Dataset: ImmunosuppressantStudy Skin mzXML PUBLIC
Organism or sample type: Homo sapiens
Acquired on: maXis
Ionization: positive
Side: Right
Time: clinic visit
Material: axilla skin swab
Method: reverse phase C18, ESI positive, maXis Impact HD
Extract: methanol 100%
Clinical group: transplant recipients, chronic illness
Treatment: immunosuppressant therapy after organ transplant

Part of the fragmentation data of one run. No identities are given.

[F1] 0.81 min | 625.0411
331.9549  4, 413.9766  4, 455.9879  5, 475.9929  6, 477.9891  8, 540.0052  17, 541.0068  6, 558.0155  8, 622.0281  100, 623.0314  36

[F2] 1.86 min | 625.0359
393.9701  5, 413.9767  5, 415.9749  4, 475.9962  5, 477.9885  6, 540.0048  19, 541.0080  4, 558.0146  6, 622.0285  100, 623.0306  42

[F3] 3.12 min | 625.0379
351.9607  4, 393.9702  6, 413.9747  4, 455.9882  5, 475.9941  7, 477.9885  7, 540.0047  20, 558.0144  10, 622.0276  100, 623.0305  38

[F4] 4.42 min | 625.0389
393.9706  8, 415.9700  5, 455.9882  7, 475.9942  6, 477.9881  9, 540.0060  18, 541.0059  9, 558.0151  7, 622.0287  100, 623.0314  48

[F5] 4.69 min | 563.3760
153.0579  6, 201.0012  7, 255.0941  6, 293.1735  8, 370.8096  6, 449.0873  7, 459.0039  6, 461.0114  7, 469.8098  8, 563.3749  100

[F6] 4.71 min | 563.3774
179.0090  9, 186.9498  10, 241.0748  8, 307.1562  8, 317.1234  8, 442.1176  8, 520.9868  5, 563.3759  100

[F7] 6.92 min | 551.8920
87.9733  71, 159.0557  76, 184.0722  71, 251.1277  74, 298.3378  52, 313.1959  79, 351.1372  100, 522.3749  88, 549.3833  64

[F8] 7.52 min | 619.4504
292.9254  17, 331.9501  18, 333.9517  14, 393.9703  35, 415.9727  24, 455.9902  33, 477.9916  46, 540.0041  100, 541.0066  13, 558.0186  45

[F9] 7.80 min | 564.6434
191.0676  9, 242.0375  12, 281.2906  14, 282.2787  53, 283.2841  17, 299.3035  36, 310.3112  100, 311.3167  18, 327.3415  17, 564.6409  64

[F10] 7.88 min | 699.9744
99.0869  10, 139.0759  11, 147.0161  12, 175.1321  21, 243.1012  11, 282.9095  12, 371.2413  13, 466.2471  10, 525.3875  12, 699.9766  100

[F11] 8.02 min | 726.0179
117.0882  69, 157.1077  35, 175.1347  100, 255.1515  29, 313.2734  32, 331.2087  34, 351.1783  42, 371.2472  32, 487.3225  35, 679.4736  42

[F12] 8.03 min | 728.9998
117.0940  8, 182.1132  7, 233.1787  15, 303.1767  8, 331.2130  8, 385.1851  8, 587.5448  9, 587.9183  7, 727.2841  13, 728.9993  100

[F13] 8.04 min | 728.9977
143.1113  10, 155.1046  10, 175.1326  26, 184.8861  14, 255.1532  10, 397.3840  10, 447.2870  13, 467.3268  15, 587.5448  12, 728.9948  100

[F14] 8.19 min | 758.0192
81.0865  9, 117.0915  13, 184.0801  10, 233.1420  9, 255.1584  16, 291.2186  16, 300.0706  10, 389.2469  10, 680.4668  9, 758.0189  100

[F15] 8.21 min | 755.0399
145.9363  62, 175.1344  100, 233.1740  67, 291.2174  84, 313.2022  75, 447.2946  64, 545.3752  77, 561.3586  79, 573.3497  72, 679.4646  64

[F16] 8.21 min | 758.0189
117.0911  20, 175.1321  10, 233.1770  8, 371.2402  10, 376.0317  8, 389.2524  10, 429.2819  13, 505.3373  9, 756.5077  9, 758.0179  100

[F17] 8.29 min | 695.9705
87.0430  100, 147.1006  27, 191.0208  31, 203.1272  54, 216.9234  26, 295.8921  29, 311.3048  45, 475.2945  46, 591.3718  36, 649.4067  27

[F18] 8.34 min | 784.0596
115.0743  62, 175.1322  100, 184.0733  53, 233.1767  80, 273.1838  49, 313.1939  45, 371.2447  55, 429.2820  64, 487.3279  85, 563.3469  46

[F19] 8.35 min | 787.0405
117.0916  19, 124.0854  8, 133.0919  8, 175.1338  12, 281.2507  9, 312.1605  9, 358.2141  8, 389.2390  10, 785.5042  11, 787.0385  100

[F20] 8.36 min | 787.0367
117.0913  14, 124.0852  14, 175.1353  20, 184.0713  17, 233.1763  23, 283.2813  8, 389.2467  9, 390.2548  8, 545.3750  17, 787.0400  100

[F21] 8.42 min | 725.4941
87.0425  93, 115.0707  39, 117.0917  42, 175.1322  57, 203.1272  34, 316.2128  35, 417.2469  60, 496.2683  34, 685.4354  100, 686.4399  51

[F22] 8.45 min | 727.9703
87.0442  17, 88.0499  13, 517.3032  13, 541.3926  11, 685.4319  18, 686.4273  14, 704.4733  15, 725.8318  15, 726.1746  15, 727.9758  100

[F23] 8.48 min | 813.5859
117.0896  96, 157.1290  38, 175.1329  100, 215.1410  34, 225.0435  32, 234.0250  39, 302.8509  35, 389.2537  36, 429.2905  40, 685.4323  49

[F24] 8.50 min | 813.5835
99.0782  17, 117.0902  100, 118.0949  25, 175.1334  21, 233.1757  47, 331.2484  20, 389.2439  22, 429.2856  22, 603.4088  21, 735.4510  19

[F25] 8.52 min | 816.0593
117.0907  13, 175.1328  17, 233.1754  13, 291.2096  12, 389.2479  7, 390.2552  9, 423.2505  8, 603.4044  8, 814.5532  10, 816.0624  100

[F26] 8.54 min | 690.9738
115.0798  12, 139.0760  12, 227.0915  13, 227.1275  19, 299.0608  13, 329.2487  12, 339.1470  13, 591.3661  14, 687.4406  13, 690.9712  100

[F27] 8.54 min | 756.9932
87.0437  26, 163.0639  7, 197.1016  6, 261.1701  7, 417.2496  7, 475.2806  6, 675.9470  11, 734.0085  10, 755.4296  8, 756.9922  100

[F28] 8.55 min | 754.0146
87.0269  25, 87.0432  100, 117.0906  32, 134.0955  24, 359.2001  25, 417.2379  42, 475.2954  31, 533.3312  41, 707.4503  25, 733.4818  25

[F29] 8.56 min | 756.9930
87.0427  34, 99.0810  11, 159.1411  10, 226.8754  10, 319.2121  14, 362.7626  10, 417.2478  10, 457.2779  10, 733.4891  11, 756.9920  100

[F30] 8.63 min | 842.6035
115.0771  55, 117.0926  100, 157.1270  56, 175.1353  80, 233.1720  79, 258.7969  65, 291.2170  88, 331.2112  68, 429.2982  83, 737.5078  56

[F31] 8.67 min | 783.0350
87.0443  100, 145.0826  47, 184.0765  32, 203.1320  38, 233.1724  31, 261.1684  66, 399.2292  34, 417.2481  34, 418.2396  31, 534.3196  36

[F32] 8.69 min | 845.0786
87.0449  10, 117.0907  12, 233.1739  9, 447.2942  7, 545.3613  9, 559.5124  10, 621.4041  7, 661.4433  9, 842.0830  8, 845.0832  100

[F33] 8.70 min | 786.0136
87.0413  25, 145.0801  10, 203.1279  9, 255.1557  9, 331.8807  12, 341.1920  13, 417.2414  13, 559.5197  14, 763.0167  14, 786.0181  100

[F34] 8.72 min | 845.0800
117.0907  25, 175.1322  12, 184.8916  9, 233.1703  28, 242.8684  9, 343.9017  9, 389.2537  10, 505.3384  12, 843.5646  43, 845.0797  100

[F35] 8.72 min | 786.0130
87.0442  21, 184.0679  24, 307.1423  14, 406.3143  13, 417.2454  19, 559.5162  16, 591.3601  21, 650.4441  15, 739.9375  13, 786.0122  100

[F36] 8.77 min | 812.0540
87.0440  100, 117.0880  73, 157.1237  41, 184.8890  49, 203.1261  54, 233.1726  75, 261.1705  50, 299.0616  41, 341.1969  42, 502.3036  39

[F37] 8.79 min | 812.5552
87.0434  100, 117.0904  66, 175.1351  51, 203.1298  88, 261.1690  80, 262.1766  45, 341.1803  53, 417.2497  61, 476.2926  50, 791.5419  56

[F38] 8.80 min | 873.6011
117.0910  20, 166.0990  14, 175.1333  17, 176.1378  16, 186.1238  16, 233.1715  28, 299.0576  14, 313.1980  18, 389.2421  15, 873.6013  100

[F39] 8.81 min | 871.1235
115.0742  54, 117.0901  75, 175.1339  100, 233.1757  44, 244.1644  49, 291.2182  84, 299.0598  78, 313.2051  41, 389.2525  31, 868.4653  43

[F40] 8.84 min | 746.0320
117.0871  66, 157.1205  100, 215.1593  85, 264.1814  73, 322.2008  51, 342.7691  62, 429.2710  72, 487.3417  59, 661.4509  51, 737.4987  81

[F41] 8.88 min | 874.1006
115.0740  10, 117.0887  10, 173.0851  8, 175.1031  8, 175.1325  26, 291.2162  10, 389.2577  15, 685.4180  9, 872.5958  19, 874.1024  100

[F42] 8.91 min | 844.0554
87.0431  23, 117.0894  7, 203.1267  15, 261.1666  11, 269.2549  9, 341.1922  7, 417.2467  9, 475.2859  7, 841.0775  7, 844.0560  100

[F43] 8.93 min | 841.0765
87.0441  100, 117.0897  42, 200.1195  40, 203.1273  100, 233.1799  32, 261.1699  64, 287.1841  33, 417.2508  37, 533.3282  31, 841.0640  31

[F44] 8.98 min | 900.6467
117.0905  83, 173.1194  37, 175.1327  100, 186.1222  39, 233.1753  90, 283.2646  29, 389.2505  30, 487.3190  33, 801.5314  31, 900.6501  37

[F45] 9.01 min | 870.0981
87.0420  100, 117.0906  28, 203.1281  57, 261.1691  48, 359.1996  31, 533.3436  30, 589.3719  30, 765.5009  40, 868.1273  37, 870.0851  47

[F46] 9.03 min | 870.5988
87.0421  100, 145.0892  23, 175.1301  23, 185.1435  21, 203.1290  69, 204.1326  30, 229.1403  31, 255.1516  21, 261.1708  40, 870.6064  26

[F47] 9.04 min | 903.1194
117.0904  23, 233.1725  11, 291.2148  8, 313.1943  7, 487.3251  8, 563.3702  13, 737.4928  7, 880.2886  8, 901.4821  7, 903.1228  100

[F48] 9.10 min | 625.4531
255.1515  10, 352.7997  10, 371.2356  11, 393.9718  13, 477.9834  14, 540.0013  16, 563.3799  10, 621.9594  10, 622.0291  100, 623.0353  25

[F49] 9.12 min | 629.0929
117.0909  13, 176.1327  15, 207.0403  12, 233.1767  12, 255.1510  14, 317.8820  13, 368.9529  18, 389.2463  14, 429.2940  24, 629.0961  100

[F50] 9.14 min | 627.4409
175.0762  55, 233.1770  78, 371.2386  77, 409.7730  66, 447.2954  100, 467.8015  60, 603.4023  71, 621.4160  75, 622.4238  68, 625.9082  92

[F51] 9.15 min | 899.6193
87.0438  100, 145.0845  42, 203.1271  88, 234.1836  41, 261.1709  67, 291.2159  61, 573.3604  42, 621.4255  45, 649.4178  52, 897.6936  45

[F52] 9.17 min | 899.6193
87.0432  100, 118.0943  26, 145.0855  27, 175.1337  37, 203.1284  55, 261.1708  69, 283.2746  25, 320.2232  23, 417.2484  41, 533.3348  22

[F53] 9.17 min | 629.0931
173.0694  10, 195.9708  11, 255.1591  10, 313.1982  13, 371.2392  10, 429.2776  11, 447.2850  15, 525.3477  10, 621.4258  11, 629.0947  100

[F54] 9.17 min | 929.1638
88.0498  19, 117.0902  40, 175.1325  35, 176.1371  26, 186.1229  30, 233.1740  100, 273.1925  34, 291.2207  28, 389.2452  47, 621.4241  35

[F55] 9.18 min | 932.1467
115.0747  15, 117.0910  19, 175.1322  31, 196.8611  12, 227.1273  12, 371.2428  13, 926.0323  13, 929.2916  18, 930.6352  21, 932.1439  100

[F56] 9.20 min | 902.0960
87.0434  15, 203.1296  18, 261.1696  12, 319.2114  10, 341.1939  11, 357.0663  9, 417.2474  10, 765.4902  9, 900.4788  9, 902.0947  100

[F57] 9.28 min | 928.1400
87.0429  100, 88.0468  28, 175.1336  38, 203.1277  75, 258.1570  32, 261.1682  44, 269.2470  38, 377.2535  30, 591.3746  30, 928.1297  38

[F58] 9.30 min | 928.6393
87.0437  100, 117.0912  86, 175.1340  55, 203.1288  59, 233.1738  37, 261.1757  90, 341.1957  32, 356.0707  29, 417.2451  40, 928.6357  67

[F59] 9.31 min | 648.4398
117.0897  24, 175.1389  16, 295.8949  18, 313.7179  10, 317.8706  10, 389.2571  12, 631.4235  12, 644.9713  9, 646.4310  10, 648.4444  100

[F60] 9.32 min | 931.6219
87.0433  33, 133.0829  13, 200.1200  11, 203.1293  34, 475.2866  12, 928.1340  18, 928.6353  11, 929.0770  13, 929.1476  20, 931.6212  100
